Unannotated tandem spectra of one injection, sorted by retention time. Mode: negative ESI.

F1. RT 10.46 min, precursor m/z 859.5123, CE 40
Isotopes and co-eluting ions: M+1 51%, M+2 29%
{"masses": [78.958, 110.984, 167.010, 255.233, 267.232, 412.287, 421.478, 423.251, 435.251, 486.115], "heights": [237, 126, 156, 726, 1000, 50, 62, 585, 719, 53]}

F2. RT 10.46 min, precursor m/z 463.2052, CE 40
{"masses": [78.958, 110.984, 213.017, 217.768, 227.201, 267.233], "heights": [103, 71, 43, 43, 79, 1000]}

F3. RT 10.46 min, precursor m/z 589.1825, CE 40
{"masses": [78.958, 100.932, 112.984, 115.919, 130.943, 146.960, 152.994, 174.956, 180.972, 218.185, 248.960, 316.947, 385.190], "heights": [68, 207, 1000, 700, 554, 43, 88, 57, 140, 200, 472, 285, 75]}

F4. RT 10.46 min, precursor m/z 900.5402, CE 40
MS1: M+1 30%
{"masses": [78.958, 110.983, 118.860, 222.201, 267.232, 393.249, 435.253, 464.277, 809.792], "heights": [245, 58, 55, 68, 1000, 62, 221, 663, 61]}

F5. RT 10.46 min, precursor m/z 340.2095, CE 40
{"masses": [61.987, 189.892, 340.206], "heights": [1000, 41, 166]}

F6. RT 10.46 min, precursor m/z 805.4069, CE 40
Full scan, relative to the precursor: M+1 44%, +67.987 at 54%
{"masses": [112.984, 121.143, 224.831, 255.232, 323.219, 391.208, 548.600], "heights": [624, 122, 140, 1000, 984, 226, 124]}

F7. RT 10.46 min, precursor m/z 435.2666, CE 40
{"masses": [78.958, 110.984, 167.010, 267.233, 268.236], "heights": [93, 67, 97, 1000, 47]}

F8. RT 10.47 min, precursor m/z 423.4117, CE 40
{"masses": [78.958, 110.984, 167.010, 255.233, 256.236], "heights": [101, 69, 99, 1000, 48]}

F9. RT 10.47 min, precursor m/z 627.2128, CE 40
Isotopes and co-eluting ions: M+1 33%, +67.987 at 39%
{"masses": [78.958, 92.920, 108.041, 112.984, 167.011, 255.232, 256.235, 389.719, 423.252, 491.239, 554.354], "heights": [135, 48, 44, 182, 141, 1000, 50, 48, 538, 272, 50]}

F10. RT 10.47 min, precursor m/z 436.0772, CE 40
{"masses": [78.958, 110.984, 167.010, 267.233, 268.236], "heights": [129, 89, 126, 1000, 562]}

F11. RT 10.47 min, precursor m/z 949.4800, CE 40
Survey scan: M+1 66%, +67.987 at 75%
{"masses": [78.958, 110.984, 152.995, 167.011, 244.723, 255.233, 267.233, 423.250, 435.251, 491.238, 503.242, 677.274, 716.921, 881.500], "heights": [310, 187, 111, 181, 60, 907, 1000, 450, 460, 115, 123, 67, 63, 194]}

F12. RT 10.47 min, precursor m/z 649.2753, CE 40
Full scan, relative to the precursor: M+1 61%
{"masses": [78.958, 152.995, 167.009, 171.006, 216.751, 217.750, 267.232, 352.778, 385.364, 421.234, 443.056, 486.349, 544.346, 649.269], "heights": [1000, 647, 105, 345, 81, 999, 119, 77, 86, 200, 77, 81, 77, 388]}

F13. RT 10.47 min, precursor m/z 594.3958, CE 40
{"masses": [78.958, 99.924, 112.984, 129.018, 152.995, 167.011, 217.772, 255.233, 267.233, 323.220, 338.155, 391.206, 421.235, 594.399], "heights": [652, 657, 353, 158, 1000, 90, 123, 356, 208, 206, 166, 85, 385, 326]}

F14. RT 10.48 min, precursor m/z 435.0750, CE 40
{"masses": [78.958, 110.984, 167.010, 267.233], "heights": [89, 64, 87, 1000]}

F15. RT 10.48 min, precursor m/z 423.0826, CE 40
{"masses": [78.958, 110.984, 167.010, 255.233], "heights": [99, 76, 93, 1000]}

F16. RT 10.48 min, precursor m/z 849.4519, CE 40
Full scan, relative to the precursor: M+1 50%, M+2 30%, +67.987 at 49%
{"masses": [78.958, 112.984, 167.011, 218.074, 218.101, 255.233, 267.233, 323.221, 435.251, 503.237, 713.477, 811.821], "heights": [173, 71, 123, 117, 327, 174, 1000, 174, 445, 252, 78, 46]}

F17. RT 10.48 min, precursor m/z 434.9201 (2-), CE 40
{"masses": [78.958, 110.984, 167.010, 267.233], "heights": [59, 53, 83, 1000]}

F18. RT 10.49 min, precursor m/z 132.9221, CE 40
{"masses": [100.932, 115.919, 116.919, 117.917, 132.922], "heights": [75, 1000, 98, 58, 119]}

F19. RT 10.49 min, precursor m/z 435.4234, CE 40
{"masses": [78.958, 110.984, 167.010, 267.233, 268.236], "heights": [91, 70, 93, 1000, 65]}

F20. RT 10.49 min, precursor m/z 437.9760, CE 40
{"masses": [78.958, 110.984, 167.010, 169.015, 267.233, 268.236, 269.239, 270.242], "heights": [167, 98, 94, 53, 534, 507, 1000, 87]}

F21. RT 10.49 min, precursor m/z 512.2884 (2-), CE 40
{"masses": [78.958, 104.953, 152.995, 166.832, 217.007, 253.216, 267.233, 268.236, 303.460, 512.286, 603.348, 604.356, 757.348], "heights": [144, 48, 384, 47, 47, 57, 1000, 100, 50, 242, 41, 42, 129]}

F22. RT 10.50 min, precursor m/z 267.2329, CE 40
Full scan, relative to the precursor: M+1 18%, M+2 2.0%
{"masses": [217.841, 267.233], "heights": [21, 1000]}

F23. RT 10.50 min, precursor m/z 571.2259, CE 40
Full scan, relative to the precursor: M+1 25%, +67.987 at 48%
{"masses": [78.958, 110.984, 112.984, 167.010, 267.233, 435.251, 503.239], "heights": [84, 73, 42, 118, 1000, 542, 246]}

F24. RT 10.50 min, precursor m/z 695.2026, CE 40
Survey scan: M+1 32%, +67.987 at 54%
{"masses": [78.957, 110.984, 112.984, 167.011, 191.231, 216.057, 227.201, 255.232, 256.234, 423.250, 491.237], "heights": [161, 74, 372, 133, 48, 49, 68, 1000, 84, 291, 362]}

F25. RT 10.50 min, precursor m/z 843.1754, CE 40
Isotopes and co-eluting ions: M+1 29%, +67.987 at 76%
{"masses": [78.958, 110.984, 112.984, 167.010, 180.972, 217.876, 217.903, 248.960, 267.233, 435.253, 503.237, 571.227, 593.209, 750.304], "heights": [116, 72, 706, 177, 97, 414, 216, 186, 1000, 223, 393, 82, 84, 67]}

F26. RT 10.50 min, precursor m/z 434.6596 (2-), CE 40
{"masses": [78.958, 110.984, 167.010, 218.227, 267.233], "heights": [61, 67, 88, 41, 1000]}

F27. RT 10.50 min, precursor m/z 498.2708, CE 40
{"masses": [78.957, 86.925, 152.994, 213.881, 218.213, 218.251, 224.823, 253.216, 367.296], "heights": [281, 204, 668, 184, 821, 256, 277, 1000, 205]}

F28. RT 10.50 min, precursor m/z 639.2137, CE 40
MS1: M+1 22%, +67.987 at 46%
{"masses": [78.958, 110.984, 112.984, 167.010, 267.233, 268.237, 435.251, 503.238], "heights": [100, 68, 164, 118, 1000, 41, 504, 275]}

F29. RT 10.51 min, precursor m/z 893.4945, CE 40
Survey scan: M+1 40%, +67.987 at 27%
{"masses": [78.958, 110.984, 167.010, 267.233, 435.251, 893.494], "heights": [130, 87, 95, 1000, 602, 69]}

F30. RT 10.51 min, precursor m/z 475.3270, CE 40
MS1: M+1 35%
{"masses": [56.004, 97.855, 99.990, 128.912, 152.995], "heights": [285, 299, 272, 267, 1000]}

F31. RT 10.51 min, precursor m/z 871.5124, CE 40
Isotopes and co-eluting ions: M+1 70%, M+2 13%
{"masses": [78.958, 110.984, 167.011, 219.233, 267.233, 435.251, 436.253], "heights": [102, 69, 106, 167, 1000, 710, 45]}

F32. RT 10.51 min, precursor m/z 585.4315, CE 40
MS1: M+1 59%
{"masses": [65.047, 65.051, 78.958, 152.995, 205.159, 267.233, 281.249, 282.252, 294.677, 449.268, 450.268, 517.250, 529.368, 585.431], "heights": [27, 18, 31, 23, 231, 18, 273, 26, 19, 99, 27, 38, 63, 1000]}

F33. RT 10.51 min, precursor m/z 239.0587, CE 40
{"masses": [74.990, 91.021, 102.956, 223.028, 224.029], "heights": [78, 91, 405, 1000, 59]}

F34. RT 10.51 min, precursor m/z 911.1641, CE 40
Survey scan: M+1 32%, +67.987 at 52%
{"masses": [78.958, 112.984, 167.010, 180.972, 219.176, 248.961, 255.233, 267.233, 316.948, 435.253, 446.929, 464.279, 503.241, 571.227], "heights": [186, 851, 139, 115, 454, 285, 155, 1000, 92, 201, 120, 91, 340, 107]}

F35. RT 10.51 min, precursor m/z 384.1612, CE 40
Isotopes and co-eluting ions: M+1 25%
{"masses": [99.925, 112.984, 115.919, 116.927, 180.972, 248.961, 255.233, 358.180], "heights": [125, 1000, 61, 83, 133, 142, 46, 76]}

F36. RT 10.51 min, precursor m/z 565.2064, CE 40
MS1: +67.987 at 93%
{"masses": [78.958, 136.932, 152.995, 164.926, 167.011, 194.937, 217.834, 217.873, 217.910, 224.819, 268.975, 387.163, 494.890, 519.206], "heights": [1000, 197, 535, 294, 567, 209, 417, 607, 174, 183, 508, 424, 178, 882]}

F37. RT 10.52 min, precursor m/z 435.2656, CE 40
{"masses": [78.958, 110.984, 167.010, 267.233], "heights": [90, 69, 84, 1000]}

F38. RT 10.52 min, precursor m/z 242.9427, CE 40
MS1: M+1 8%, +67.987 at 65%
{"masses": [118.965, 146.960, 174.955, 218.775, 218.796, 218.817], "heights": [163, 737, 1000, 69, 89, 53]}

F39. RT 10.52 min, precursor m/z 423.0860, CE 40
{"masses": [78.958, 110.984, 167.010, 255.233], "heights": [108, 71, 98, 1000]}

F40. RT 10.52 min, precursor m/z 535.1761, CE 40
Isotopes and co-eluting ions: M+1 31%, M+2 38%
{"masses": [78.958, 99.924, 110.984, 115.920, 116.927, 152.995, 178.884, 179.891, 193.907, 194.914, 196.893, 267.233, 491.189, 535.175], "heights": [978, 124, 123, 210, 202, 258, 280, 257, 417, 145, 264, 153, 247, 1000]}

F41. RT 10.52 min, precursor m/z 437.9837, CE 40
{"masses": [78.958, 110.984, 167.010, 169.014, 267.233, 268.236, 269.239, 270.242], "heights": [166, 109, 84, 52, 554, 542, 1000, 88]}

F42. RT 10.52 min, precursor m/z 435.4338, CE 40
{"masses": [78.958, 110.984, 167.010, 267.233, 268.236], "heights": [81, 72, 85, 1000, 45]}

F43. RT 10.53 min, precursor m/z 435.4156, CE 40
{"masses": [78.958, 110.984, 167.010, 267.233, 268.236], "heights": [85, 69, 84, 1000, 77]}

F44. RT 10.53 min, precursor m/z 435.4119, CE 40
{"masses": [78.958, 110.984, 167.010, 267.233, 268.236], "heights": [92, 68, 88, 1000, 57]}

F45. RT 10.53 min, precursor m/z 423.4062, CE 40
{"masses": [78.958, 110.984, 167.010, 255.233, 256.236], "heights": [92, 78, 103, 1000, 49]}

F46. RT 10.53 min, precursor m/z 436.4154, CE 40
{"masses": [78.958, 110.984, 167.010, 267.233, 268.236, 269.239], "heights": [108, 75, 89, 269, 1000, 45]}

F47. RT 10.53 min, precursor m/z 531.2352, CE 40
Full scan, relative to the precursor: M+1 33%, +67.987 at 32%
{"masses": [78.958, 110.984, 152.995, 218.185, 227.201, 267.232, 395.221, 463.248, 464.279], "heights": [124, 57, 50, 389, 221, 1000, 87, 269, 131]}

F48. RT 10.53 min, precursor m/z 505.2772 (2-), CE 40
{"masses": [78.958, 110.984, 152.995, 167.010, 217.768, 217.795, 253.217, 267.233, 268.236, 269.239, 309.279, 435.250, 436.255, 437.258], "heights": [190, 113, 161, 106, 74, 158, 297, 863, 526, 819, 256, 89, 72, 1000]}

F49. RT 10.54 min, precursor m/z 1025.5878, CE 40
{"masses": [78.958, 96.968, 152.995, 267.233, 560.299, 1025.587], "heights": [707, 61, 1000, 583, 265, 283]}

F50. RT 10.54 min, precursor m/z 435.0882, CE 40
{"masses": [78.958, 110.984, 167.010, 267.233], "heights": [76, 62, 84, 1000]}

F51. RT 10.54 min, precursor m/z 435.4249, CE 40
{"masses": [78.958, 110.984, 167.010, 267.233], "heights": [84, 63, 82, 1000]}

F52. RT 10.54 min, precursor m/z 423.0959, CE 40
{"masses": [78.958, 110.984, 167.010, 255.233], "heights": [106, 80, 105, 1000]}

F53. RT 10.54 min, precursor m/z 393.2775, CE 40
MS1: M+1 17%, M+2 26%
{"masses": [130.943, 136.130, 225.185, 226.969], "heights": [90, 94, 1000, 117]}

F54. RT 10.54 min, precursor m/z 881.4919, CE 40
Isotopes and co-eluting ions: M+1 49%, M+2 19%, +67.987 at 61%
{"masses": [78.958, 110.984, 167.011, 185.021, 218.023, 218.049, 255.232, 267.233, 268.236, 423.251, 435.251, 881.491], "heights": [291, 171, 195, 62, 102, 112, 913, 1000, 40, 597, 695, 126]}

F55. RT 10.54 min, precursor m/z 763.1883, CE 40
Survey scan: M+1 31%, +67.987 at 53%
{"masses": [78.958, 93.041, 110.984, 112.984, 152.994, 167.010, 224.821, 255.232, 423.252, 491.239, 678.195, 700.372], "heights": [151, 78, 113, 665, 137, 171, 91, 1000, 245, 500, 87, 93]}

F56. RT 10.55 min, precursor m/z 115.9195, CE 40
{"masses": [99.925, 100.925, 115.920], "heights": [285, 16, 1000]}

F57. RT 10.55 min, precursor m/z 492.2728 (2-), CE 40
{"masses": [78.958, 110.984, 140.011, 152.995, 167.010, 196.037, 218.254, 227.201, 255.233, 256.236, 267.233, 295.264, 423.252, 424.254], "heights": [248, 88, 40, 194, 115, 73, 49, 342, 332, 1000, 512, 898, 44, 792]}

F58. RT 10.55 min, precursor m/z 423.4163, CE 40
{"masses": [78.958, 110.984, 167.010, 255.233], "heights": [95, 80, 97, 1000]}

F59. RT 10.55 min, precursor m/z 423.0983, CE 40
{"masses": [78.958, 110.984, 167.010, 255.233], "heights": [88, 68, 96, 1000]}

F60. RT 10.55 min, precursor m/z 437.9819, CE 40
{"masses": [78.958, 110.984, 167.010, 169.015, 267.233, 268.236, 269.239, 270.242], "heights": [179, 95, 99, 59, 524, 539, 1000, 99]}

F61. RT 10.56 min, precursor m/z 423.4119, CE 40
{"masses": [78.958, 110.984, 167.010, 255.233, 256.236], "heights": [99, 75, 102, 1000, 56]}

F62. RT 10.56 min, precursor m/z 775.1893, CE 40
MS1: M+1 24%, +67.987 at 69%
{"masses": [78.958, 110.984, 112.984, 167.011, 180.972, 205.158, 206.162, 248.960, 267.233, 435.251, 503.239, 593.204], "heights": [78, 65, 521, 143, 46, 45, 40, 77, 1000, 244, 402, 47]}

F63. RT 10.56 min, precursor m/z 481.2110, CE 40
{"masses": [78.958, 110.984, 152.995, 165.900, 167.011, 217.869, 217.894, 253.217, 253.244, 255.233, 423.249], "heights": [190, 71, 227, 58, 102, 54, 412, 1000, 64, 814, 299]}

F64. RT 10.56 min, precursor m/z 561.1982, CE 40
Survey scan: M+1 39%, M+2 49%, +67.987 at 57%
{"masses": [78.958, 102.956, 152.995, 221.792, 221.818, 255.233, 256.236, 257.241, 267.233, 268.237, 296.268, 425.260, 435.254, 493.206], "heights": [397, 188, 156, 165, 210, 192, 149, 146, 1000, 114, 143, 178, 216, 446]}

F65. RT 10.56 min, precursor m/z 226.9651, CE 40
{"masses": [70.997, 92.994, 95.895, 102.987, 114.988, 130.982, 131.983, 142.991, 158.977, 162.998, 206.988, 220.070, 220.096], "heights": [122, 145, 85, 107, 190, 914, 74, 237, 1000, 201, 113, 306, 105]}

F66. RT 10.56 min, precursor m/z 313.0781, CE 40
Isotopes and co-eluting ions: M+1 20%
{"masses": [61.072, 74.989, 91.021, 166.962, 219.992, 220.062, 224.821, 252.990, 267.232, 272.996], "heights": [62, 339, 1000, 56, 63, 103, 100, 88, 98, 149]}

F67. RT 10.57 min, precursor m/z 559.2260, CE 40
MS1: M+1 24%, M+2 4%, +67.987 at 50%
{"masses": [78.958, 110.984, 112.984, 152.995, 167.010, 255.233, 422.239, 423.251, 491.239], "heights": [193, 85, 48, 148, 141, 1000, 40, 489, 251]}

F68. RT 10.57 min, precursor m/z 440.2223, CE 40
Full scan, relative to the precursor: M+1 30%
{"masses": [99.925, 115.919, 116.927, 155.951, 218.184, 283.264, 440.223], "heights": [1000, 125, 89, 337, 247, 133, 778]}

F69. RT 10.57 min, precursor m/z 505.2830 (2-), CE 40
{"masses": [78.958, 110.984, 152.995, 164.926, 167.011, 253.217, 267.233, 268.236, 269.239, 309.279, 435.252, 436.255, 437.257, 757.353], "heights": [188, 92, 256, 60, 126, 421, 965, 466, 796, 134, 90, 71, 1000, 63]}

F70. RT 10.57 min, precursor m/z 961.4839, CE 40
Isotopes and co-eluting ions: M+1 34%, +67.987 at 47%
{"masses": [78.958, 110.984, 167.011, 267.233, 435.251, 503.238, 893.497], "heights": [137, 68, 75, 1000, 478, 151, 111]}

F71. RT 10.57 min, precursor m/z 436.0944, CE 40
{"masses": [78.958, 110.984, 167.011, 267.233, 268.236], "heights": [184, 116, 128, 1000, 768]}

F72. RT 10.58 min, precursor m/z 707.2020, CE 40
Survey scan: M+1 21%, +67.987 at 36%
{"masses": [78.958, 112.984, 167.010, 217.778, 267.233, 335.222, 435.251, 503.238], "heights": [82, 375, 127, 181, 1000, 48, 279, 425]}

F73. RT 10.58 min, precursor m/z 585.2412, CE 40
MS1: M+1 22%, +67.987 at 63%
{"masses": [78.958, 217.773, 218.784, 218.805, 281.248, 449.267, 517.253], "heights": [77, 152, 81, 78, 1000, 464, 194]}

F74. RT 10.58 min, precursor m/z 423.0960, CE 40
{"masses": [78.958, 110.984, 167.010, 255.233], "heights": [88, 64, 103, 1000]}

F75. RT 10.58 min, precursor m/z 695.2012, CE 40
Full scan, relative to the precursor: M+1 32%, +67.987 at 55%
{"masses": [78.958, 108.148, 110.984, 112.984, 152.995, 167.010, 180.973, 185.021, 255.233, 323.220, 423.252, 491.238, 559.224, 673.928], "heights": [163, 48, 64, 412, 56, 204, 55, 54, 1000, 45, 339, 406, 48, 44]}

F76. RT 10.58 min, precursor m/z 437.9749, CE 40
{"masses": [78.958, 110.984, 167.011, 169.015, 267.233, 268.236, 269.239, 270.241], "heights": [161, 101, 85, 47, 548, 516, 1000, 86]}

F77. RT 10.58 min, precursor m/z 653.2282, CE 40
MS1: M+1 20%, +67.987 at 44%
{"masses": [66.976, 78.958, 112.984, 167.010, 218.248, 241.802, 267.234, 281.248, 316.111, 449.268, 484.532, 517.253, 609.328, 614.455], "heights": [48, 102, 153, 58, 511, 48, 82, 1000, 59, 415, 49, 301, 62, 58]}

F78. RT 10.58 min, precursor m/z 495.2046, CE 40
{"masses": [78.958, 112.984, 152.995, 217.960, 267.233, 290.950, 435.251, 495.205], "heights": [102, 68, 172, 128, 1000, 51, 48, 61]}

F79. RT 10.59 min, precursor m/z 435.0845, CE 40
{"masses": [78.958, 110.984, 167.010, 267.233], "heights": [94, 67, 82, 1000]}

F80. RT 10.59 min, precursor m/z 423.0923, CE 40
{"masses": [78.958, 110.984, 167.010, 255.233], "heights": [95, 63, 99, 1000]}

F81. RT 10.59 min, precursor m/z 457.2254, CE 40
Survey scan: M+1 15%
{"masses": [71.013, 78.958, 99.925, 100.933, 115.919, 116.927, 167.010, 172.954, 190.883, 344.735, 457.225], "heights": [94, 182, 318, 183, 1000, 730, 249, 594, 56, 63, 288]}

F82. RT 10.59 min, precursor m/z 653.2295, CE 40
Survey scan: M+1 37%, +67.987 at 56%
{"masses": [78.958, 112.984, 152.995, 167.010, 281.248, 290.968, 322.784, 449.266, 482.507, 517.255], "heights": [54, 188, 59, 44, 1000, 46, 41, 471, 52, 199]}

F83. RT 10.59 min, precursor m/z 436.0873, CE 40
{"masses": [78.958, 110.984, 167.010, 267.233, 268.236], "heights": [151, 108, 126, 1000, 760]}

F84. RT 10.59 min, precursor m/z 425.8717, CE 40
{"masses": [78.958, 110.984, 167.010, 168.014, 169.015, 227.201, 228.204, 255.233, 256.236, 257.239, 258.241], "heights": [189, 110, 92, 42, 56, 55, 129, 600, 520, 1000, 57]}

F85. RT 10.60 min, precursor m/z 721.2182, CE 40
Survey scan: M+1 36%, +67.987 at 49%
{"masses": [64.049, 78.958, 112.984, 196.875, 218.012, 221.236, 281.248, 294.107, 435.946, 449.269, 517.255, 536.913, 611.329, 693.930], "heights": [61, 121, 379, 64, 75, 67, 1000, 66, 82, 211, 359, 71, 91, 142]}

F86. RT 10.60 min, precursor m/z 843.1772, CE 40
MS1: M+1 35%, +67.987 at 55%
{"masses": [78.958, 112.984, 167.010, 180.972, 209.044, 248.960, 267.233, 316.948, 405.243, 435.251, 446.922, 503.239, 571.228, 593.211], "heights": [94, 772, 182, 77, 61, 221, 1000, 84, 62, 178, 89, 430, 80, 86]}

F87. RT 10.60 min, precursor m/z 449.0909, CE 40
{"masses": [281.248], "heights": [1000]}

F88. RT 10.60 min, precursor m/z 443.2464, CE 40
{"masses": [102.955, 112.984, 159.084, 238.930, 359.153, 360.158, 427.215, 443.246], "heights": [347, 102, 44, 117, 1000, 47, 457, 151]}

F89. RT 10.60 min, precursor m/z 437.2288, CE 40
{"masses": [78.958, 110.984, 167.010, 169.015, 267.233, 268.236, 269.239], "heights": [147, 91, 81, 41, 531, 430, 1000]}

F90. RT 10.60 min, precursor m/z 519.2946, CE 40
{"masses": [78.958, 110.974, 110.984, 152.995, 167.010, 220.884, 254.220, 267.232, 281.248, 282.252, 283.254, 387.162, 451.272, 519.290], "heights": [712, 190, 234, 377, 293, 433, 178, 1000, 659, 351, 625, 165, 692, 157]}

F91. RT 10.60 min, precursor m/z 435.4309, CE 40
{"masses": [78.958, 110.984, 167.010, 267.233], "heights": [89, 67, 81, 1000]}

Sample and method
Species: Edwardsiella tarda
Acquired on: Agilent 6470A
This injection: treatment: control (no arginine); strain: ATCC 15947; material: Bacterial cells; medium: M9 minimal medium; time: 5 h; sample source: Wild-type
Study: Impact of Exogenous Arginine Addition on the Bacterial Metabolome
